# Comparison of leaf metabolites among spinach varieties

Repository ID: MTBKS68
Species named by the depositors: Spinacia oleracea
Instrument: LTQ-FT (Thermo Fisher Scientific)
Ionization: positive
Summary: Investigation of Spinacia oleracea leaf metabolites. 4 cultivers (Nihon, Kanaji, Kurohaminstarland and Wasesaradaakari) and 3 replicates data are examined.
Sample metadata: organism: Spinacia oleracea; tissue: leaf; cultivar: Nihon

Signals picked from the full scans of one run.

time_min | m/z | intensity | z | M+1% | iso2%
18.26 | 819.220 | 6.1e4 | - | - | -
18.32 | 648.253 | 7.9e4 | 1 | 29 | -
18.35 | 671.181 | 7.0e4 | - | - | -
18.38 | 1029.377 | 1.3e5 | 3 | 167 | -
18.62 | 965.277 | 6.0e4 | - | - | -
18.65 | 1043.053 | 1.1e6 | 3 | 147 | -
18.65 | 565.249 | 1.0e5 | 1 | 38 | -
18.65 | 1231.802 | 1.0e5 | - | - | -
18.65 | 792.529 | 7.4e4 | - | - | -
18.65 | 1232.470 | 6.9e4 | - | - | -
18.65 | 1161.757 | 6.2e4 | 3 | 184 | -
18.68 | 1127.310 | 2.3e5 | 1 | 50 | -
18.68 | 1177.773 | 8.9e4 | - | - | -
18.68 | 1178.106 | 6.9e4 | - | - | -
18.68 | 582.275 | 5.7e4 | - | - | -
18.68 | 792.280 | 5.4e4 | - | - | -
18.76 | 374.144 | 1.1e5 | - | - | -
18.76 | 420.186 | 9.5e4 | - | - | -
18.76 | 1081.729 | 8.8e4 | 3 | 119 | -
18.84 | 521.201 | 6.4e4 | - | - | -
18.91 | 1024.379 | 6.5e4 | 3 | 95 | -
19.00 | 1001.372 | 2.4e5 | 3 | 163 | -
19.00 | 759.198 | 1.6e5 | - | - | -
19.09 | 1019.380 | 1.8e5 | 3 | 128 | -
19.09 | 235.180 | 1.7e5 | 1 | 23 | -
19.12 | 789.207 | 6.6e6 | 1 | 32 | 9
19.12 | 790.197 | 2.8e5 | - | - | -
19.12 | 394.605 | 1.8e5 | - | - | -
19.12 | 394.595 | 1.4e5 | 2 | 31 | -
19.12 | 394.600 | 1.1e5 | 2 | 42 | -
19.12 | 808.183 | 7.9e4 | 2 | 98 | -
19.12 | 394.609 | 7.6e4 | - | - | -
19.12 | 394.613 | 5.8e4 | - | - | -
19.16 | 789.175 | 7.1e5 | 1 | 37 | 8
19.16 | 657.166 | 1.2e5 | - | - | -
19.19 | 963.359 | 7.6e4 | 3 | 120 | -
19.22 | 982.365 | 7.4e5 | 3 | 137 | -
19.22 | 982.032 | 8.3e4 | - | - | -
19.22 | 988.709 | 7.2e4 | - | - | -
19.30 | 1000.373 | 1.1e6 | 3 | 169 | -
19.30 | 1000.317 | 1.5e5 | 3 | 177 | -
19.30 | 1119.075 | 1.1e5 | 3 | 139 | -
19.30 | 1006.048 | 1.1e5 | 3 | 138 | -
19.34 | 995.268 | 1.7e5 | 1 | 47 | -
19.40 | 374.144 | 2.3e5 | 1 | 19 | -
19.40 | 1141.324 | 2.3e5 | 1 | 58 | -
19.44 | 713.228 | 2.0e5 | 1 | 37 | -
19.44 | 730.255 | 1.2e5 | - | - | -
19.49 | 387.201 | 1.4e5 | - | - | -
19.53 | 235.180 | 1.5e5 | - | - | -
19.56 | 378.035 | 2.2e5 | - | - | -
19.63 | 580.260 | 2.4e5 | 1 | 23 | -
19.63 | 657.166 | 9.1e4 | - | - | -
19.63 | 1009.283 | 9.1e4 | 1 | 34 | -
19.66 | 563.233 | 6.6e5 | 1 | 24 | 2
19.75 | 536.270 | 7.3e4 | - | - | -
19.81 | 503.248 | 1.1e5 | - | - | -
19.81 | 906.383 | 9.7e4 | 2 | 74 | -
19.81 | 538.286 | 6.9e4 | 1 | 24 | -
19.81 | 906.132 | 6.2e4 | 2 | 176 | -
19.94 | 773.214 | 7.7e5 | 1 | 38 | -
20.01 | 822.200 | 8.2e4 | 1 | 53 | -
20.01 | 803.260 | 7.4e4 | 1 | 62 | 13
20.04 | 803.223 | 7.2e6 | 1 | 30 | 8
20.04 | 376.038 | 3.2e5 | - | - | -
20.04 | 378.035 | 2.3e5 | - | - | -
20.04 | 401.612 | 2.2e5 | - | - | -
20.04 | 671.183 | 2.2e5 | 1 | 29 | -
20.04 | 235.180 | 1.9e5 | 1 | 22 | -
20.04 | 401.603 | 1.4e5 | - | - | -
20.04 | 401.617 | 6.9e4 | 2 | 53 | -
20.04 | 266.232 | 5.7e4 | - | - | -
20.04 | 431.192 | 5.6e4 | - | - | -
20.07 | 803.243 | 2.7e5 | - | - | -
20.07 | 380.032 | 7.6e4 | - | - | -
20.15 | 657.166 | 5.2e6 | 1 | 31 | 6
20.15 | 1313.327 | 2.5e5 | - | - | -
20.15 | 328.584 | 1.6e5 | 2 | 25 | -
20.15 | 328.577 | 8.8e4 | - | - | -
20.15 | 328.587 | 5.4e4 | 2 | 25 | -
20.15 | 328.589 | 5.3e4 | 2 | 26 | -
20.18 | 380.032 | 6.1e4 | - | - | -
20.24 | 593.244 | 2.3e5 | 1 | 27 | -
20.24 | 610.270 | 1.2e5 | 1 | 46 | -
20.28 | 685.161 | 5.9e4 | - | - | -
20.31 | 1009.283 | 6.3e5 | 1 | 53 | 18
20.40 | 607.202 | 2.1e5 | 1 | 36 | 4
20.40 | 642.239 | 1.1e5 | 1 | 30 | -
20.40 | 445.134 | 6.7e4 | - | - | -
20.44 | 751.244 | 2.1e5 | 1 | 34 | -
20.44 | 235.181 | 1.3e5 | 1 | 20 | -
20.44 | 786.281 | 6.1e4 | 1 | 40 | -
20.51 | 651.249 | 1.4e5 | 1 | 37 | -
20.51 | 668.276 | 1.4e5 | 1 | 37 | -
20.51 | 633.238 | 1.1e5 | 1 | 25 | -
20.63 | 884.897 | 5.4e4 | - | - | -
20.66 | 698.287 | 2.7e5 | 1 | 35 | 7
20.66 | 681.260 | 2.6e5 | 1 | 30 | -
20.66 | 519.207 | 1.4e5 | 1 | 35 | -
20.73 | 935.246 | 9.4e5 | 1 | 49 | 15
